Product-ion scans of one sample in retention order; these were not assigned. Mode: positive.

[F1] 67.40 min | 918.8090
575.5563   53, 577.4952   28, 589.5645   22, 591.6252   40, 603.5649   56, 617.5538   100, 619.5508   76, 855.7982   24, 873.7412   62, 901.8424   57

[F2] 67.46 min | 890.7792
573.5513   15, 575.5501   65, 577.5660   38, 591.5648   61, 593.5578   20, 599.5342   16, 603.6049   33, 617.5651   100, 855.7948   94, 873.8212   71

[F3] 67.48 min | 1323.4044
223.0632   6, 224.0643   6, 225.0428   8, 237.0791   100, 238.0803   21, 239.0765   10, 510.1748   5, 619.4988   6, 1262.7168   5, 1298.0215   19

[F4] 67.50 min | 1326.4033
149.0450   7, 163.0609   7, 223.0640   9, 225.0448   6, 237.0791   100, 238.0801   29, 239.0759   25, 240.0775   5, 311.0994   5, 1298.2006   9

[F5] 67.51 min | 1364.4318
767.1949   24, 805.6146   100, 1008.0702   19, 1026.8127   36, 1251.1636   36, 1261.9877   34, 1263.4489   79, 1309.0642   39, 1334.3805   29, 1347.3020   45

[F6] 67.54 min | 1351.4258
774.8455   17, 849.7352   12, 915.0089   14, 924.2428   17, 1053.2375   12, 1233.1791   13, 1275.3745   100, 1276.4252   13, 1307.3434   17, 1322.6923   18

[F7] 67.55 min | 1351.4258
661.2086   10, 724.9634   8, 1052.5227   15, 1222.5330   16, 1260.6597   12, 1273.8229   37, 1274.5242   100, 1333.0941   10, 1334.1278   29, 1334.7533   21

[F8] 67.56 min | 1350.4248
901.8932   5, 983.6208   5, 987.8270   5, 1262.2247   5, 1273.4490   100, 1278.5542   4, 1290.1855   6, 1315.2899   6, 1331.9592   24, 1333.1312   13

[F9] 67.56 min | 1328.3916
1054.3263   1, 1056.5505   1, 1057.4092   2, 1277.6008   2, 1279.3325   100

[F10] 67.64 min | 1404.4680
351.9494   9, 369.1833   27, 754.7361   39, 1347.3192   69, 1361.6672   85, 1387.7200   100

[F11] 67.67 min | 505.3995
281.0762   33, 282.0829   16, 283.0865   40, 417.1235   21, 445.4190   21, 447.3717   27, 460.3693   36, 487.4868   100, 488.4271   25, 497.0220   16

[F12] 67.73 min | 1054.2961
149.0448   64, 221.0842   80, 225.0427   48, 281.0512   58, 285.0097   39, 299.0617   63, 341.0176   37, 355.0695   100, 356.0704   47, 359.0283   52

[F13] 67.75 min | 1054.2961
149.0449   58, 221.0843   73, 225.0429   48, 239.0948   35, 281.0513   60, 285.0097   34, 299.0620   73, 341.0180   37, 355.0699   100, 359.0287   55

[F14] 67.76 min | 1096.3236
706.6610   28, 746.1467   25, 828.5184   49, 845.0752   31, 867.9799   26, 1020.9283   25, 1037.1766   28, 1039.0051   25, 1079.1595   100, 1080.0880   41

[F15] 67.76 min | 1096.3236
793.6516   26, 837.8397   29, 911.0546   30, 923.8279   20, 995.9893   26, 1018.2308   24, 1035.8428   32, 1037.8109   30, 1078.0186   100, 1079.9219   37

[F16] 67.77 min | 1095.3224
657.4825   17, 823.8740   16, 901.0858   12, 1008.1351   16, 1033.9968   25, 1035.7700   26, 1050.5830   15, 1076.8585   54, 1077.4946   23, 1078.2362   100

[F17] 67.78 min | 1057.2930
149.0448   100, 221.0840   95, 225.0428   56, 281.0512   59, 285.0099   35, 299.0616   71, 355.0696   64, 356.0711   55, 357.0673   43, 359.0286   41

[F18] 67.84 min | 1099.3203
893.4872   31, 926.5377   31, 980.0602   24, 1036.1405   30, 1038.8641   37, 1043.7664   100, 1056.5062   28, 1081.3517   47, 1082.1486   28, 1083.1382   59

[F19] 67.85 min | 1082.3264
281.2016   56, 551.7333   27, 810.7877   23, 838.7722   34, 909.7919   37, 1009.3700   24, 1022.3540   30, 1023.1394   26, 1065.0996   100, 1066.0193   52

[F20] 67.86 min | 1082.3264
355.0988   19, 429.1439   25, 861.9646   12, 909.9530   14, 939.2985   14, 1017.9301   13, 1037.4471   23, 1052.0736   11, 1064.1948   100, 1065.0813   54

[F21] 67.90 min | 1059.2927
149.0448   100, 221.0840   94, 222.0842   48, 225.0426   48, 281.0506   48, 299.0614   53, 355.0695   53, 356.0708   52, 357.0672   68, 358.0680   50

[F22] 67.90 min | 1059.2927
281.0193   36, 283.0001   41, 355.0586   56, 356.0497   65, 357.0366   100, 358.0293   49, 431.1214   38, 432.0927   32, 505.1230   30, 506.1251   31

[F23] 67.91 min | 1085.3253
740.5720   31, 1011.1520   50, 1025.8188   34, 1027.0521   49, 1038.0383   54, 1049.1047   50, 1055.4302   41, 1057.6597   57, 1067.2383   100, 1067.9868   70

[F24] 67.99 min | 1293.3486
157.0568   5, 223.0636   10, 237.0791   100, 238.0802   18, 239.0764   6, 692.3537   5, 710.9548   5, 986.5677   5, 1120.8550   5, 1135.1982   5

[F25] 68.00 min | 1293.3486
281.1620   27, 311.1423   61, 355.0969   100, 356.1851   36, 429.2506   57, 431.2167   37, 831.4304   30, 978.6086   33, 1261.6226   46, 1276.1589   43

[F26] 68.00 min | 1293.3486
179.0346   6, 223.0640   9, 237.0793   100, 238.0783   21, 247.8390   5, 298.3542   5, 311.1003   9, 559.1485   5, 1129.8574   5, 1176.5756   5

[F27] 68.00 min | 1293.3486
311.1114   65, 355.1494   100, 356.0558   54, 429.1595   55, 459.2010   48, 608.4011   46, 904.4020   67, 978.2982   61, 1244.5428   59, 1260.2526   62

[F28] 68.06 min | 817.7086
184.0342   100, 184.9869   18, 495.5037   15, 496.5004   20, 549.5551   8, 550.5489   13, 576.5439   10, 798.8228   9, 799.8405   26, 800.7744   28

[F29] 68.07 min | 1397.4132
355.2414   4, 459.2560   3, 576.5443   4, 1125.4932   7, 1126.7316   6, 1175.4062   4, 1195.3958   3, 1346.7286   9, 1348.4044   100, 1349.3553   3

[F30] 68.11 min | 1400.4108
459.1532   9, 903.4530   9, 905.0579   6, 979.4612   3, 1129.4375   14, 1340.9786   8, 1350.5272   3, 1351.4806   100, 1382.2512   6

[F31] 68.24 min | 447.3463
83.0835   2, 85.1068   19, 99.1082   16, 141.0558   73, 148.9555   6, 289.0941   100, 307.1575   31, 429.4042   1, 431.1992   2

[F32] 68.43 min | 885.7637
587.5463   15, 588.5298   13, 599.5850   14, 600.5380   9, 825.9161   11, 849.9631   15, 850.8608   9, 867.0665   11, 868.1102   100, 868.8135   72

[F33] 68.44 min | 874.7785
100.1122   100, 184.0730   60, 569.4594   17, 570.4586   15, 571.4634   14, 594.4557   15, 595.4661   16, 618.4556   16, 645.4769   15, 646.4800   18

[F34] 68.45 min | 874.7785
569.5633   9, 570.5215   6, 595.5390   7, 618.5834   7, 619.5612   6, 620.6942   5, 645.5847   6, 856.8656   5, 857.8447   6, 874.7877   100

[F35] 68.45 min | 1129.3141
149.0449   87, 221.0843   100, 225.0430   74, 239.0947   47, 281.0512   58, 285.0098   41, 299.0619   69, 341.0179   45, 355.0699   82, 359.0287   72

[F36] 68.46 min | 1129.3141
149.0449   83, 221.0843   100, 225.0428   74, 281.0512   63, 285.0098   43, 299.0618   80, 341.0179   49, 355.0699   98, 356.0706   48, 359.0287   75

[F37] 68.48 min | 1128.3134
149.0448   64, 221.0840   78, 225.0427   58, 239.0947   39, 281.0510   55, 285.0094   39, 299.0616   65, 341.0176   50, 355.0695   100, 359.0284   68

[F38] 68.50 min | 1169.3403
513.4242   16, 809.2113   17, 1052.3174   32, 1090.0436   17, 1110.3269   36, 1113.2084   19, 1127.3007   36, 1135.2460   20, 1152.0305   100, 1153.3156   29

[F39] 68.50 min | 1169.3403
1074.7964   28, 1082.3510   21, 1094.2214   31, 1097.6525   21, 1109.4377   51, 1110.2501   37, 1124.1888   28, 1135.2228   23, 1151.0912   100, 1152.0515   87

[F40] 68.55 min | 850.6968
547.5872   7, 567.5651   11, 569.5754   100, 570.5540   44, 571.5493   6, 595.5875   68, 596.5686   37, 621.5800   52, 622.5632   29, 623.5951   9

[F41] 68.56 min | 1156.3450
594.6302   34, 1009.9385   50, 1026.0863   41, 1048.1570   34, 1094.1742   33, 1097.2974   64, 1112.1584   49, 1122.1526   44, 1139.0510   78, 1140.2501   100

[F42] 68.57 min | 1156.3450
707.7134   17, 846.5344   18, 941.9392   22, 981.6798   26, 1079.0592   17, 1096.2163   22, 1098.0663   40, 1120.9901   20, 1138.0884   100, 1139.1372   60

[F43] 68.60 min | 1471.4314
873.5988   15, 875.6403   15, 897.6486   9, 977.3746   12, 1201.5096   13, 1418.5858   16, 1422.9019   34, 1423.5376   100, 1424.4980   12, 1437.4725   5

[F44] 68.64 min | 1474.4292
431.2910   2, 579.5187   2, 980.1881   3, 1055.5325   2, 1200.0067   3, 1201.6245   4, 1203.4829   10, 1423.6055   4, 1424.7618   23, 1425.4124   100

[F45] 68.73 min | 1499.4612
511.2230   38, 623.7044   43, 634.5243   29, 830.2329   44, 874.6132   100, 882.5330   73, 893.6849   30, 898.6145   98, 900.6027   29, 1421.2109   38

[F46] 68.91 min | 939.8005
599.6575   10, 623.6687   12, 657.5997   19, 659.7066   14, 683.6604   15, 879.7455   21, 880.8607   10, 904.0891   10, 921.9818   100, 922.8658   15

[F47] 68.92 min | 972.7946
339.2789   5, 599.5405   28, 625.5801   15, 626.5785   21, 627.5424   19, 649.5056   9, 650.5874   10, 651.5542   16, 675.5494   28, 955.8024   100

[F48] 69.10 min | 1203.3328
149.0448   93, 221.0841   100, 225.0428   71, 239.0947   43, 281.0510   72, 285.0098   42, 299.0619   87, 341.0181   53, 355.0697   90, 359.0283   80

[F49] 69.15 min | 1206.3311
281.0507   56, 283.1743   39, 341.1430   41, 355.0978   69, 356.0666   60, 357.1586   47, 429.1813   74, 430.1957   79, 431.1873   100, 505.3144   66

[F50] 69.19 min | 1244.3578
614.6414   53, 758.9261   47, 792.7786   76, 972.7332   63, 981.9556   31, 1128.5453   56, 1156.1844   72, 1163.5349   36, 1187.1062   100, 1226.1835   36

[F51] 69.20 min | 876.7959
571.4980   89, 572.5228   58, 593.5335   20, 597.5867   18, 619.5223   100, 620.4971   85, 621.6125   75, 622.6165   49, 647.6067   32, 648.5505   20

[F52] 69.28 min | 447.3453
85.1046   17, 99.0955   16, 141.0692   66, 148.9611   5, 289.0326   100, 307.1223   31, 429.2282   1, 431.1259   3

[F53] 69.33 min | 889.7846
575.6135   14, 589.5609   11, 590.5542   18, 609.6421   16, 618.5660   19, 829.7621   14, 854.8707   15, 871.8334   21, 872.8475   71, 889.7775   100

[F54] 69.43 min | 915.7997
575.5307   9, 601.6720   11, 615.5485   12, 616.5334   20, 618.5612   10, 855.8042   19, 880.9363   16, 897.1865   9, 898.0994   24, 898.8433   100

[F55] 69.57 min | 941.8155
578.5870   17, 601.5763   24, 659.5090   23, 661.6007   29, 685.6937   43, 881.8706   56, 882.8430   17, 897.2216   20, 923.1809   31, 923.9763   100

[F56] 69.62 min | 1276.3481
281.0201   35, 341.0085   30, 341.9731   16, 355.0555   94, 356.0596   44, 429.1062   100, 430.0692   42, 503.0851   42, 504.1789   28, 1244.2882   14

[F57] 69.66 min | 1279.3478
281.0367   34, 355.0721   100, 356.1135   62, 357.1003   39, 429.1832   65, 430.0998   69, 431.1072   47, 503.1637   39, 505.1819   31, 1246.3202   40

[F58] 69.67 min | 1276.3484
266.9469   8, 281.0291   37, 324.9966   13, 326.9380   7, 341.0539   32, 355.0415   90, 415.1539   9, 429.0684   100, 503.0821   59, 1243.1652   14

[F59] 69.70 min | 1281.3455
281.0661   53, 355.1183   88, 356.1539   69, 357.1447   90, 429.1856   73, 430.1760   67, 431.1918   100, 432.2216   57, 504.1059   46, 505.1772   46

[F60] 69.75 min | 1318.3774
591.3342   18, 839.8925   28, 926.6388   29, 1032.1818   21, 1096.0394   18, 1098.0741   18, 1150.0660   18, 1246.2516   18, 1274.1766   23, 1300.1252   100

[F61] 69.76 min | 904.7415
597.6060   7, 599.6293   6, 601.6705   7, 621.6210   79, 622.6199   32, 623.5909   100, 624.5728   38, 625.6019   15, 626.6151   6, 647.6039   9

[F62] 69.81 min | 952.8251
603.6696   12, 604.6561   19, 605.6654   37, 606.6599   41, 607.6616   17, 651.6130   9, 652.6337   13, 653.5261   12, 671.6319   10, 935.8094   100

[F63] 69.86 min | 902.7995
601.5874   12, 602.5934   21, 603.5945   25, 604.6006   19, 605.5974   17, 621.5610   15, 623.5751   16, 645.5474   14, 885.8721   100, 902.8129   54

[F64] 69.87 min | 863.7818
525.5205   39, 563.5316   39, 564.5675   44, 565.5754   42, 566.5707   34, 577.5646   43, 578.5675   35, 589.5931   39, 590.5632   37, 846.8475   100

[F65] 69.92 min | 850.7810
549.6653   31, 550.6154   90, 551.5590   86, 575.6301   20, 576.6613   73, 577.6151   100, 578.5881   65, 579.5646   68, 605.6025   26, 833.8190   40

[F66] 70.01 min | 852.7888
550.5668   31, 551.5811   72, 552.5640   89, 553.5870   55, 577.5718   56, 578.5934   93, 579.6102   100, 580.5967   71, 581.5621   56, 835.8524   54

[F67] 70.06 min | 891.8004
575.6049   22, 576.5240   29, 591.5320   40, 592.5604   100, 611.5531   22, 618.6107   22, 619.5251   24, 620.5718   64, 856.7993   33, 874.7881   53

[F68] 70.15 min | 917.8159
601.5972   21, 602.6032   40, 603.5667   16, 604.5149   21, 617.5441   46, 618.5438   100, 620.6565   16, 882.8799   36, 899.8721   20, 900.9158   52

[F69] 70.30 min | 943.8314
351.1742   13, 602.5829   44, 604.6984   15, 615.6805   15, 661.6110   18, 687.6624   34, 880.7500   14, 883.7977   24, 925.8350   100, 926.9078   24

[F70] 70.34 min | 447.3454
85.1012   17, 99.1053   17, 141.1033   73, 148.9639   7, 166.9801   2, 287.8958   2, 289.1381   100, 307.1898   34, 429.4113   5, 431.2393   6

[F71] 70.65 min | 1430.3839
343.1492   100, 345.2521   36, 355.1286   72, 356.0778   38, 357.3358   30, 430.0180   37, 508.2419   30, 1224.5248   44, 1412.5011   30, 1413.7516   83

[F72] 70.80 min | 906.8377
604.7305   24, 605.6321   64, 606.6011   100, 607.6243   49, 621.6985   9, 622.6697   7, 625.6030   20, 649.6277   10, 650.6583   14, 889.9058   30

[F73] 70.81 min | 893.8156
577.5829   23, 578.5657   45, 592.5376   9, 593.5565   26, 594.5505   50, 602.5579   16, 619.5511   42, 620.5677   100, 858.8149   26, 876.8383   33

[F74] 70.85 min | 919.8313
577.5776   8, 603.6146   19, 604.6718   34, 618.6749   9, 619.6051   24, 620.5931   100, 637.6460   8, 884.9016   13, 901.9751   14, 902.8993   34

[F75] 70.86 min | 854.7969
552.5796   14, 553.5723   31, 554.6671   42, 555.5849   22, 578.5864   22, 579.5931   70, 580.6014   100, 581.6201   68, 599.5944   20, 837.8783   13

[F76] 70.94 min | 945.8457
577.7497   45, 578.7102   57, 603.7634   54, 604.7906   56, 618.6400   61, 630.7365   31, 689.4763   48, 883.9374   38, 927.9863   100, 928.9749   39

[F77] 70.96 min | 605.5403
247.2932   25, 248.2792   20, 265.3188   100, 266.2739   84, 267.2487   14, 321.3340   15, 322.3219   17, 339.3349   16, 340.3326   20, 530.5830   24

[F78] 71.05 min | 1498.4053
341.0285   60, 355.1856   90, 415.1620   18, 429.0162   100, 503.3057   42, 1249.6372   13, 1292.2472   14, 1464.4888   24, 1465.7845   10, 1480.5575   21

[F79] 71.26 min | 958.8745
628.6412   10, 629.6028   9, 630.7291   7, 656.6732   7, 658.6989   17, 659.6870   12, 676.7006   7, 923.9639   10, 940.7385   26, 941.8846   100

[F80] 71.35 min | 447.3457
99.0782   14, 141.0539   66, 148.9313   5, 287.2553   1, 289.0717   100, 307.1691   27

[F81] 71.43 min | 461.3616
85.0660   25, 99.1097   30, 141.0621   65, 149.0355   8, 155.0922   52, 289.0874   100, 303.0605   84, 307.1768   46, 321.1699   30, 443.3813   16

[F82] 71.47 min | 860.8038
561.5537   35, 563.6328   46, 575.5751   10, 587.6162   40, 589.7068   9, 601.5555   11, 603.6603   14, 604.6865   14, 842.9923   13, 843.8782   100

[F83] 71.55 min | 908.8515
579.5278   14, 604.7090   14, 605.5934   38, 606.5889   72, 607.5839   100, 608.6016   99, 609.5833   58, 625.5762   29, 627.5612   45, 891.8632   32

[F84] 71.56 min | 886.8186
587.6082   50, 600.6123   40, 601.5784   71, 602.6145   74, 603.5757   43, 604.6935   34, 628.6223   36, 629.6091   66, 868.8000   50, 869.8792   100

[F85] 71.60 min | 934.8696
311.3310   20, 605.5276   23, 606.6293   27, 633.6185   19, 634.6649   37, 635.6432   20, 650.5032   11, 916.9517   18, 917.9620   37, 934.8831   100

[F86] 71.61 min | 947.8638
604.7052   33, 605.6404   65, 606.8861   36, 620.7443   36, 632.6893   43, 648.5756   94, 650.5339   30, 887.8130   31, 929.9150   100, 930.9791   93

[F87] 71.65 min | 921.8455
605.5187   25, 606.6296   47, 619.6256   45, 620.5823   100, 621.6750   25, 622.6837   59, 648.6578   14, 886.9355   19, 903.9601   29, 904.9064   29

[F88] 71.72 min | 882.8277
578.5638   28, 579.5573   68, 580.5413   100, 581.5564   93, 582.5549   54, 583.5632   29, 607.5712   57, 608.5826   82, 609.5746   59, 627.5288   26

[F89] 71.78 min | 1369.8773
657.5799   9, 910.5858   29, 1033.2642   8, 1266.3647   34, 1293.5327   100, 1298.4772   40, 1310.3315   44, 1352.1019   15, 1353.1637   36

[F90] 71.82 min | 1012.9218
369.3777   8, 603.6182   7, 604.6691   5, 605.7240   6, 730.7644   6, 952.9296   10, 977.0200   11, 994.9769   98, 995.8571   13, 1012.9304   100

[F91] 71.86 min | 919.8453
592.6841   11, 603.6497   30, 604.6327   54, 605.6486   8, 606.6519   15, 617.6351   9, 618.6506   20, 619.6674   49, 620.6648   100, 902.9363   35

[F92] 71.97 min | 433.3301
127.0793   57, 141.0354   67, 149.0062   17, 275.1319   99, 289.1130   100, 293.1994   26, 307.1777   26, 320.9043   34, 322.9196   22, 415.3811   15

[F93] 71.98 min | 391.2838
113.0643   32, 148.9750   90, 166.9761   19, 233.1497   2, 261.0055   21, 279.0668   100, 289.2402   1, 345.3778   1, 373.2435   9, 374.3260   2

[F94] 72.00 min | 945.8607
603.5381   17, 604.5623   38, 617.6055   20, 618.5687   45, 632.6069   37, 645.6384   42, 646.6323   89, 648.6520   20, 672.6727   16, 928.9644   100

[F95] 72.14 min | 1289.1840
606.6340   13, 1135.1562   12, 1151.8699   17, 1229.1945   16, 1230.1407   11, 1261.3590   15, 1270.6113   20, 1271.4213   100, 1273.2135   12, 1280.1116   10

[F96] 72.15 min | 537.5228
141.1256   10, 155.1206   12, 225.2200   18, 263.1883   12, 281.1433   68, 282.0817   13, 297.2401   13, 504.0819   35, 519.5026   37, 520.2038   100

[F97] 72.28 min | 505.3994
417.1523   10, 445.3994   13, 447.3793   10, 459.4405   8, 460.3496   13, 469.5288   14, 487.5312   100, 488.3623   17, 489.0615   6, 497.0752   18

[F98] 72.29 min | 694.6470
369.3634   31, 370.3051   95, 371.3717   64, 631.4932   25, 635.5229   10, 636.6120   25, 649.5536   37, 659.6761   14, 676.5758   100, 677.6578   84

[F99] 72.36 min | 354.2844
103.0802   100, 175.0700   69, 337.2734   32

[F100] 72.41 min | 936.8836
606.6927   43, 607.6049   62, 608.7266   46, 609.6302   28, 633.6221   28, 634.6647   65, 635.6553   100, 636.6722   68, 637.6606   49, 919.9395   63

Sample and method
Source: Mus musculus
Instrument: LTQ Orbitrap Velos Pro
Run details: treatment: mock inoculation (PBS); method: lipidomics LC-MS/MS positive mode, LTQ Orbitrap Velos Pro; material: lung; time: 1 days
Dataset: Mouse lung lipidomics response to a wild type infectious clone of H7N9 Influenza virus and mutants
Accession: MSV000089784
